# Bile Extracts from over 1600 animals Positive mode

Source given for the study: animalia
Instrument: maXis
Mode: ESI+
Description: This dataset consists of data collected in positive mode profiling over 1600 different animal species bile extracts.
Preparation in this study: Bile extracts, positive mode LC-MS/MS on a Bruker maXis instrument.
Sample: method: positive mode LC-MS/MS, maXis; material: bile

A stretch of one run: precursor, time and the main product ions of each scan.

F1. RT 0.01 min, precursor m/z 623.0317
623.0332;93
558.0189;35
541.0104;12
540.0054;100
477.9888;42
475.9947;24
457.9823;7
455.9877;21
415.9694;12
413.9751;16
393.9710;21
351.9611;9
331.9510;12
289.9448;8

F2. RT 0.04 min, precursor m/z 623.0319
623.0326;91
558.0168;35
541.0063;12
540.0062;100
477.9898;41
475.9930;23
457.9821;8
455.9895;19
415.9730;16
413.9786;15
393.9705;28
351.9580;9
331.9509;11
289.9421;9

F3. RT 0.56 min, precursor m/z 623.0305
623.0322;100
558.0160;33
541.0121;13
540.0067;98
477.9879;43
475.9934;24
455.9878;22
415.9720;14
413.9779;18
393.9684;23
353.9542;6
351.9589;10
331.9513;12
289.9418;7

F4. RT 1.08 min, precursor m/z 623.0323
623.0315;94
558.0180;34
541.0063;13
540.0051;100
477.9889;39
475.9922;24
457.9800;6
455.9846;19
415.9706;14
413.9772;15
393.9691;22
351.9613;9
331.9534;14
289.9414;9

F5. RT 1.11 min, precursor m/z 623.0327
623.0325;96
558.0187;33
541.0084;11
540.0054;100
477.9903;38
475.9913;23
457.9841;7
455.9874;20
415.9733;14
413.9769;14
393.9690;22
351.9608;10
331.9554;12
289.9414;8

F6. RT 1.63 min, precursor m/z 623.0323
623.0314;95
558.0174;33
541.0082;11
540.0062;100
477.9892;39
475.9937;22
457.9865;7
455.9871;19
415.9727;17
413.9748;14
393.9700;23
351.9572;8
331.9525;13
289.9394;7

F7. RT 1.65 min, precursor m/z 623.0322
623.0302;91
558.0179;32
541.0054;12
540.0059;100
478.9844;6
477.9906;35
475.9927;24
455.9874;20
415.9713;15
413.9757;13
393.9698;21
351.9579;9
331.9533;10
289.9442;9

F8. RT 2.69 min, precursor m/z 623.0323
623.0334;99
558.0175;36
541.0085;15
540.0062;100
477.9883;48
475.9943;25
455.9857;21
415.9711;14
413.9757;17
395.9704;6
393.9708;22
351.9621;11
331.9530;13
289.9439;9

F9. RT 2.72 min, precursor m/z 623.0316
623.0314;84
558.0175;31
541.0086;10
540.0064;100
477.9885;38
475.9935;22
455.9883;23
415.9724;14
413.9777;13
393.9704;23
353.9547;5
351.9584;8
331.9536;12
289.9414;7

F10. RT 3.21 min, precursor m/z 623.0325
623.0328;91
558.0147;35
541.0048;11
540.0062;100
477.9899;39
475.9964;25
455.9867;21
415.9728;16
413.9748;15
393.9690;23
353.9552;5
351.9603;10
331.9529;16
289.9424;9

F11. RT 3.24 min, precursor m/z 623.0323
623.0318;91
558.0172;37
541.0085;12
540.0062;100
477.9879;46
475.9933;28
457.9876;6
455.9830;19
415.9716;16
413.9770;19
393.9684;27
351.9610;10
331.9526;13
289.9407;8

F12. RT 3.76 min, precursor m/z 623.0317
623.0305;75
558.0189;35
541.0071;11
540.0062;100
477.9888;35
475.9933;24
455.9865;21
415.9714;17
413.9714;14
395.9669;6
393.9718;24
351.9573;8
331.9512;11
289.9431;7

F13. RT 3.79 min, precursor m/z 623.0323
623.0303;98
558.0181;34
541.0094;12
540.0052;100
477.9879;44
475.9945;26
457.9826;7
455.9848;20
415.9738;16
413.9764;16
393.9706;24
351.9578;12
331.9536;13
289.9421;7

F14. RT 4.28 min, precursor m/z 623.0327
623.0294;86
558.0162;34
541.0118;13
540.0063;100
477.9880;38
475.9928;23
455.9872;20
415.9721;17
413.9734;13
393.9697;26
373.9625;6
351.9591;8
333.9449;6
331.9553;14

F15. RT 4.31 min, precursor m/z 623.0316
623.0323;87
558.0178;33
541.0097;12
540.0065;100
477.9900;40
475.9944;26
455.9859;21
415.9721;14
413.9750;15
395.9658;6
393.9679;22
351.9626;8
331.9547;12
289.9424;8

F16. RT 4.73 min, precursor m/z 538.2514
538.2531;100
521.2319;5
520.2361;24
520.1870;5
502.2158;11
502.1759;6
312.9268;5

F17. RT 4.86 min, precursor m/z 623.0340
623.0327;87
558.0130;31
541.0059;11
540.0067;100
477.9905;38
475.9904;22
457.9829;7
455.9881;19
415.9699;16
413.9773;18
393.9711;20
351.9599;9
331.9522;15
289.9421;8

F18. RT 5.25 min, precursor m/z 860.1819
645.0298;8
644.0073;59
242.0647;5
241.0628;17
240.1643;27
239.1604;100
239.0888;10
239.0567;6

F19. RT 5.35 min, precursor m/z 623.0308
623.0314;95
558.0172;30
541.0076;11
540.0071;100
477.9889;42
475.9967;24
455.9850;22
415.9753;16
413.9744;14
395.9628;6
393.9687;24
351.9507;7
331.9536;13
269.9343;6

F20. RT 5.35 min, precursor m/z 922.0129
922.0163;100
789.9992;4
389.2448;2
301.1225;4
301.0958;3

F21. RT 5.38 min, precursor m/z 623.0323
623.0314;100
558.0182;31
541.0046;13
540.0050;96
477.9876;39
475.9917;22
455.9884;17
415.9708;18
413.9757;14
393.9693;21
353.9539;8
351.9561;9
333.9490;6
331.9529;11

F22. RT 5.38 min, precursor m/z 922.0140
922.0156;100
790.0048;2
678.9739;2
470.7383;2
419.2576;2
301.1448;4
241.0626;5

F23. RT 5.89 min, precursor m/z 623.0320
623.0316;100
558.0179;30
541.0154;12
540.0074;86
477.9880;41
475.9926;14
457.9829;6
455.9821;16
415.9733;15
413.9716;12
393.9713;19
351.9574;8
331.9540;11
289.9435;7

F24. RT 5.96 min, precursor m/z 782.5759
724.5250;7
724.4801;6
724.3741;4
723.4982;13
723.4416;4
600.5150;5
599.5147;6
599.4400;5
577.5203;9
185.0827;5
184.0703;100
146.9793;24
146.9493;8
109.1001;4

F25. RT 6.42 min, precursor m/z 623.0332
623.0300;98
558.0163;31
541.0055;10
540.0080;100
477.9883;35
475.9902;23
455.9879;23
415.9723;14
413.9730;19
393.9733;22
353.9577;8
331.9502;13
329.9576;9
287.9494;9

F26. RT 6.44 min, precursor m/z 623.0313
623.0315;91
558.0217;37
541.0068;11
540.0049;100
478.9886;8
477.9886;39
475.9879;21
457.9861;10
455.9841;18
415.9680;13
413.9697;12
393.9681;29
331.9540;16
289.9447;8

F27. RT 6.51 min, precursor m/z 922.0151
922.0151;100
783.4733;4
782.5734;5
644.9907;3
644.0081;7
454.8573;4
304.0529;3
302.1445;17
301.1909;4
301.1354;80
301.0601;5
260.0650;4
226.9479;3
175.0423;3

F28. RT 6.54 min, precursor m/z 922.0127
922.0157;100
783.5768;4
782.5375;5
644.0087;4
643.9698;3
303.1526;6
302.1447;11
301.1338;53
299.9555;4
242.0690;4

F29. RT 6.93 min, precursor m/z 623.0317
623.0330;94
558.0137;39
541.0059;12
540.0053;100
477.9909;48
475.9923;26
457.9808;9
455.9885;26
415.9716;16
413.9806;18
393.9695;25
351.9529;8
331.9522;12
289.9447;12

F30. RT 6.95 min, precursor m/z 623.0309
623.0328;76
558.0130;31
541.0156;14
540.0072;100
477.9933;35
475.9833;18
455.9848;25
415.9712;12
413.9767;17
393.9731;21
373.9506;6
351.9602;9
331.9506;14
289.9454;8

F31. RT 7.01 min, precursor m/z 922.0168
922.0153;100
790.0154;5
783.5723;5
782.5606;9
724.4585;5
723.4619;5
599.5056;5
577.5065;7
553.9534;4
302.1257;7
301.1424;13
185.0273;4
146.9819;6
146.9566;6

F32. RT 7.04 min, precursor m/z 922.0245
922.0153;100
783.6016;7
782.5767;11
758.9880;4
724.5258;6
723.4886;4
600.4962;4
599.4905;9
302.1447;5
301.1433;25
216.9268;5
162.0436;4
146.9798;7

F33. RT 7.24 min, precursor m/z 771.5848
760.5869;11
760.5111;5
754.4816;3
724.4936;5
723.5034;9
628.5416;3
627.5486;4
627.5214;4
599.5012;4
226.9472;4
185.0733;8
184.0736;100
164.9915;4
146.9838;6

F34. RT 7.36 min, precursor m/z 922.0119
922.0076;100
783.5634;14
782.5829;20
724.4995;7
723.4514;10
600.4810;6
599.4954;8
577.5120;8
324.9953;7
302.1378;7
301.1492;12
164.9892;7
158.9623;8
146.9795;22

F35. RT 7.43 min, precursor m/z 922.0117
922.0135;100
808.5765;7
789.9840;7
783.5637;18
782.5481;22
724.4779;6
723.4963;10
723.4436;15
625.5300;4
599.4924;9
577.5234;8
324.9958;5
301.1371;20
146.9814;34

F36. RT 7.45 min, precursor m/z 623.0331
623.0347;100
558.0170;44
541.0057;16
540.0051;96
477.9901;44
475.9944;30
455.9843;23
415.9736;19
413.9776;16
395.9709;8
393.9663;30
351.9554;11
331.9596;17
269.9337;9

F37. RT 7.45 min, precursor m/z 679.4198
679.4219;100
677.4026;2

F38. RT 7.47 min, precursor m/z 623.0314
623.0342;83
558.0209;26
541.0074;15
540.0068;100
477.9905;49
475.9936;18
457.9789;9
455.9864;27
415.9754;14
413.9709;17
393.9698;33
351.9547;14
331.9543;15
289.9429;9

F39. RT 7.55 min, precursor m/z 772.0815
760.5781;11
724.4796;3
723.4794;5
723.4303;4
600.4995;3
599.4974;3
226.9565;3
186.0747;4
185.0821;5
185.0547;3
184.0724;100
146.9786;8
140.0654;3
125.0024;3

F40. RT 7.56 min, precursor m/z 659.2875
659.2877;100
657.4031;1
644.4260;1
583.2543;1
361.1347;1
339.1760;1
323.1875;3
318.8698;1
313.1595;1
182.1992;1
179.9932;1
146.9752;1
138.0599;1

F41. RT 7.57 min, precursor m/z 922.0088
922.0128;100
808.5931;9
783.5719;14
782.5734;34
782.4616;7
749.4978;8
724.4488;8
723.4910;14
659.2885;10
601.5048;7
599.5106;7
577.5284;16
301.1500;9
146.9820;34

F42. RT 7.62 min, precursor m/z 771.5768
761.5815;3
760.5771;13
724.4977;4
723.4981;12
630.5090;3
628.5361;5
627.5437;6
599.4875;5
577.5280;4
577.4982;2
186.0732;3
185.0742;5
184.0713;100
146.9782;7

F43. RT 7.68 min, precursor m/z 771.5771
762.5981;3
761.5897;6
760.5841;10
760.5032;3
724.4887;3
723.5005;6
627.5335;2
599.5096;4
185.0762;10
184.0726;100
146.9807;10

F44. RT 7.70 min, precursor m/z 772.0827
761.5818;7
760.5864;12
724.5041;2
723.4927;7
599.4957;4
599.4418;3
185.0748;7
184.0724;100
146.9827;9

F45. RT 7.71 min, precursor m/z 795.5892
783.5774;12
782.5661;17
761.6087;6
749.5101;6
723.4775;16
625.5208;6
599.5110;10
577.5172;7
439.2577;8
437.2011;9
381.2979;14
185.0852;6
184.0724;100
146.9809;24

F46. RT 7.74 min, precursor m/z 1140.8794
785.5791;3
784.5736;12
783.5703;50
782.5669;100
780.5543;2
725.5026;3
724.5016;10
723.4928;24
600.5043;4
599.5030;11
577.5234;5
146.9824;14

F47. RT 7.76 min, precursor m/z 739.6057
697.4794;4
697.4360;4
683.4966;5
603.5245;5
577.5478;5
383.3018;6
382.2979;28
381.2924;100
330.1054;4
216.9268;5
185.0792;7
184.0750;42
164.0048;5

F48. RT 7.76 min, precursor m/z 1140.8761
808.5701;7
808.5313;6
784.5631;12
784.4830;6
783.5752;44
782.5657;100
725.4960;8
724.4955;19
723.5006;16
723.4521;9
599.5048;20
599.4659;9
184.0695;14
146.9833;20

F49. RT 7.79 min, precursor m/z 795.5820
784.5835;6
783.5699;13
782.5627;25
782.4347;5
749.4956;11
724.4833;9
723.4811;15
625.5007;5
600.4980;8
599.4889;9
200.9504;9
185.0726;5
184.0718;100
146.9787;15

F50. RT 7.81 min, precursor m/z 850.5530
784.5652;10
783.5582;29
782.5620;100
782.4514;10
725.4750;11
724.5059;23
723.4957;57
600.5146;12
599.4951;30
578.5130;9
577.5200;13
478.3347;8
146.9810;71
146.9560;14

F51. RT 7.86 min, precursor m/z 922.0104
922.0096;100
808.5405;8
783.5633;26
782.5560;35
749.5099;11
724.5088;10
723.4950;20
723.3741;6
600.5206;8
599.5030;17
578.5071;12
577.5140;9
362.9072;6
146.9807;34

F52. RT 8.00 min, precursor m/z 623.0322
623.0322;100
558.0175;35
541.0147;12
540.0040;85
477.9888;48
475.9937;31
455.9885;25
415.9683;12
413.9773;19
393.9669;26
373.9680;11
351.9563;13
331.9529;10
289.9370;12

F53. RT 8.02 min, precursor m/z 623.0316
623.0362;85
558.0186;27
541.0079;13
540.0052;100
477.9779;37
475.9943;18
455.9869;27
415.9758;22
413.9785;16
393.9700;26
351.9573;10
331.9518;13
329.9571;13
269.9394;10

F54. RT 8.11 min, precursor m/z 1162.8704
808.5949;12
786.6118;9
784.5688;8
783.5660;41
782.5659;100
782.4297;9
761.5938;10
760.5804;16
724.4979;11
723.4968;25
723.3995;9
599.4770;12
184.0738;87
146.9838;25

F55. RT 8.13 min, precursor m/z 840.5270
784.5788;21
783.5676;46
782.5709;78
724.4933;27
723.4990;62
723.3951;10
600.4999;19
600.4378;9
599.4999;46
578.5181;11
577.5273;14
184.0715;29
184.0464;9
146.9816;100

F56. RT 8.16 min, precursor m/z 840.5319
783.5742;28
783.4934;11
782.5618;88
724.5120;28
723.4817;46
600.4988;14
599.4975;37
577.5297;22
577.4862;11
368.8950;8
226.9574;10
184.0743;34
164.9873;16
146.9803;100

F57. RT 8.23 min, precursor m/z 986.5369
809.5571;10
808.5890;11
784.5812;18
783.5754;41
783.4438;9
782.5668;100
782.4341;9
724.5027;24
723.4894;20
600.4957;9
599.4908;24
577.5086;9
429.1794;8
146.9783;24

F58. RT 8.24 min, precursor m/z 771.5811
761.5827;5
760.5847;14
724.5089;4
723.4948;9
629.5470;3
628.5259;2
600.4868;3
599.4935;7
577.5159;3
216.9225;3
185.0743;9
184.0731;100
146.9807;18

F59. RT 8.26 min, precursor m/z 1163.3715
809.5700;11
808.5914;24
784.5701;12
783.5694;52
782.5643;100
760.5914;17
724.4847;9
723.5007;20
723.4498;13
600.5055;15
599.4804;14
198.0889;11
184.0735;80
146.9805;17

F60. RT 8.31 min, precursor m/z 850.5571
784.5718;15
783.5631;43
782.5689;100
782.4213;8
724.4880;31
723.4971;53
600.4974;23
599.4997;43
599.3997;9
578.5157;10
577.5309;18
577.5048;15
146.9816;86
146.9569;10

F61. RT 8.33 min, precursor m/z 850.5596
784.5764;9
783.5784;36
782.5671;92
782.4736;21
724.4891;24
723.4957;39
600.5007;17
599.4984;46
578.5229;8
577.5116;21
467.2591;8
239.2360;8
164.9874;8
146.9813;100

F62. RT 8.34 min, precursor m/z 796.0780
783.5674;15
783.5293;11
782.5641;34
760.5872;7
750.4932;9
749.5021;12
724.4947;10
723.4936;18
625.5304;7
599.4948;13
578.5288;8
184.0724;100
164.9967;7
146.9825;37

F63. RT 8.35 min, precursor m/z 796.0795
783.5804;19
782.5670;29
749.5067;13
749.4568;6
725.4899;5
723.5029;9
626.5269;5
625.5177;14
600.5203;7
600.4817;5
599.5018;10
185.0727;10
184.0727;100
146.9823;58

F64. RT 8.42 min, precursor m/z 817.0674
783.5880;10
783.5166;6
782.5550;16
724.4921;7
723.4961;6
504.8429;4
420.8897;5
342.8625;6
226.9500;8
186.0742;8
185.0731;11
184.0732;100
174.9574;6
146.9809;12

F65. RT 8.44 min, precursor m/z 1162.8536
809.6038;13
808.5810;26
808.5250;10
784.5770;17
783.5658;46
782.5714;100
761.5998;12
760.5911;14
723.5003;30
723.4456;15
599.4947;23
185.0771;11
184.0715;79
146.9810;29

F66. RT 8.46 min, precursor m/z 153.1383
153.1356;100
136.0799;5
125.1085;6
112.1030;5
111.0881;6
98.0840;14
97.0756;7
96.0816;7

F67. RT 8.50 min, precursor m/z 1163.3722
808.5868;22
808.5430;14
784.5735;10
783.5759;51
783.4846;12
782.5672;100
780.5509;10
760.5817;17
724.4876;15
723.4865;38
600.5047;11
599.4996;22
184.0742;66
146.9772;22

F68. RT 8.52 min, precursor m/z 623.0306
623.0344;83
558.0218;39
541.0120;15
540.0043;100
477.9897;47
475.9901;28
455.9860;21
415.9677;23
413.9705;20
393.9717;25
353.9511;9
331.9576;14
289.9387;12
204.9678;11

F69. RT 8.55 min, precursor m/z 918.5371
784.5583;12
783.5693;43
782.5657;100
782.4661;18
725.4992;8
724.4769;13
724.4228;12
723.4891;36
600.5110;16
599.4983;51
578.5215;10
577.5076;29
226.9534;8
146.9798;57

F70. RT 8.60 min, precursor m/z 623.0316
623.0332;100
558.0182;35
541.0116;13
540.0015;94
477.9879;56
475.9963;31
475.9653;13
455.9883;20
415.9721;12
413.9766;17
393.9671;23
351.9626;12
331.9447;13
216.9207;12

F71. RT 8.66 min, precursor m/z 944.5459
942.6082;20
941.6080;69
941.3905;4
940.6007;100
940.4451;9
939.5946;9
939.4423;2
809.5781;5
808.5818;9
782.5682;3
749.5139;6
626.5313;3
184.0738;2
146.9805;9

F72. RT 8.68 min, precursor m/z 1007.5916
941.6025;31
941.5380;10
941.4813;15
940.6044;51
940.4992;12
939.5914;100
939.4623;15
810.6019;8
808.6041;18
808.5314;13
783.5726;8
782.5551;27
200.9504;13
190.9270;8

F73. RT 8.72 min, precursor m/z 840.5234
783.5604;45
782.5652;93
782.4640;17
724.4919;39
723.4974;46
600.5192;19
599.5042;54
599.4654;25
578.5099;12
577.5222;28
226.9523;26
184.0673;26
164.9955;14
146.9819;100

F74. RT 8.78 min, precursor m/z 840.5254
784.5635;13
783.5606;51
782.5627;91
725.4993;14
724.5021;41
723.4883;51
600.5062;33
599.5073;50
577.5147;28
362.9233;13
226.9470;15
200.9513;16
184.0717;44
146.9832;100

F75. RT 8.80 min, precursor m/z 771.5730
761.5967;6
760.6005;7
760.5401;5
723.5095;7
436.8724;6
362.9354;9
286.9770;5
250.8763;5
226.9533;22
218.9231;5
216.9269;7
184.0717;100
164.9899;5
146.9849;6

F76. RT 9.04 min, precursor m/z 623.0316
623.0375;71
558.0162;26
557.9734;17
540.0082;100
477.9869;26
475.9757;22
455.9814;18
415.9862;17
413.9747;20
393.9577;18
226.9495;34
216.9211;43
158.9628;20
125.9898;15

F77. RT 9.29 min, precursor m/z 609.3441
609.3444;100
542.9576;5
337.2353;6
311.2908;6
283.2603;18
226.9497;7
218.9158;14
216.9215;28
208.9043;9
200.9506;59
200.8569;5
176.0670;6
158.9606;10
135.0030;13

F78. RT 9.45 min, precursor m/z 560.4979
560.4934;100
289.9133;5
226.9472;19
218.9122;11
216.9250;16
199.9899;6
184.8837;7
176.0620;7
175.0330;7
162.0559;7
158.9549;7
158.9346;5
120.9898;5

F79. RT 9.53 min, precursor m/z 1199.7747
1199.7705;100
1197.7539;8
921.5813;2
270.9849;1
216.9204;2
107.0860;2

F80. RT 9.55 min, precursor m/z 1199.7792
1199.7750;100
1197.7529;2
922.5905;2
809.0612;2
750.5400;1
612.8983;2
600.8320;1
563.2188;3
402.4358;2
239.0904;2
222.9410;2
216.9230;2

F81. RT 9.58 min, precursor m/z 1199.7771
1199.7776;100
1197.7601;46
1197.6632;14
1197.5867;5
782.5735;6
782.4636;4
604.8047;3
598.8770;3
546.8419;3
420.8898;3
352.8983;4
226.9485;16
216.9195;5
134.9828;3

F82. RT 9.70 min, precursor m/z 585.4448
585.4480;100
529.3920;11
301.1360;6
267.0761;6
243.9241;6
226.9478;13
216.9012;8
200.9544;11
200.9323;10
184.9773;8
176.0689;9
158.9651;11
134.0031;6
97.0448;6

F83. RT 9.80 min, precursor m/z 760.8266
420.8866;8
362.9226;9
352.8954;12
294.9326;6
284.9083;6
226.9525;87
218.9188;18
216.9210;56
200.9545;8
185.0790;14
184.0722;100
184.0094;6
175.0324;6
158.9643;13

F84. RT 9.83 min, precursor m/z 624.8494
623.0343;15
622.3734;4
622.0359;100
559.5308;6
559.4822;4
540.0082;15
476.0095;6
455.9687;4
354.8929;4
227.9542;4
226.9512;53
218.9188;21
216.9233;44
158.9630;30

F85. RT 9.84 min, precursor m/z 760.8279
422.8695;4
420.8839;3
362.9212;5
352.8932;12
294.9387;5
286.9099;4
227.9542;7
226.9520;63
218.9165;13
216.9255;35
200.9562;8
185.0717;10
184.0727;100
158.9628;12

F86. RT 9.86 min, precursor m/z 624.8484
623.0297;18
622.0172;100
540.0125;23
477.9945;10
475.9827;10
373.9616;6
352.8918;9
331.9507;7
289.9409;6
226.9516;73
218.9183;18
216.9203;70
158.9636;38
158.9337;5

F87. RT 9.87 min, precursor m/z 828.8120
685.4357;11
420.8755;13
354.8990;9
352.8960;24
294.9409;13
284.9122;8
227.9636;6
226.9516;100
218.9183;16
217.9312;6
216.9224;51
166.1182;9
165.1146;14
158.9676;7

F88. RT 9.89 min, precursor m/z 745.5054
687.4380;13
686.4342;54
685.4386;100
344.8601;8
336.9238;9
300.0708;6
270.9796;13
227.9520;6
226.9514;23
218.9250;17
216.9303;14
200.9509;33
140.0478;6
102.1303;6

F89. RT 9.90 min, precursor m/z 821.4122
726.4757;4
687.4424;9
686.4363;56
685.4366;100
685.3345;8
352.8975;7
342.8685;4
294.9322;3
276.7938;3
226.9460;19
218.9210;7
216.9196;14
158.9584;6
157.0861;6

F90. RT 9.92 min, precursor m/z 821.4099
687.4381;8
686.4260;29
686.3348;7
685.4356;85
420.8822;13
412.8475;10
410.8520;14
352.8939;32
344.8665;14
226.9529;100
218.9118;27
216.9221;72
158.9630;14
136.0057;8

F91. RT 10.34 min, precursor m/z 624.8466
623.0407;21
623.0007;9
622.0266;100
621.8717;8
539.9918;14
477.9899;10
476.0063;9
455.9814;9
393.9622;12
226.9518;76
218.9223;15
216.9215;48
216.8761;12
158.9640;33
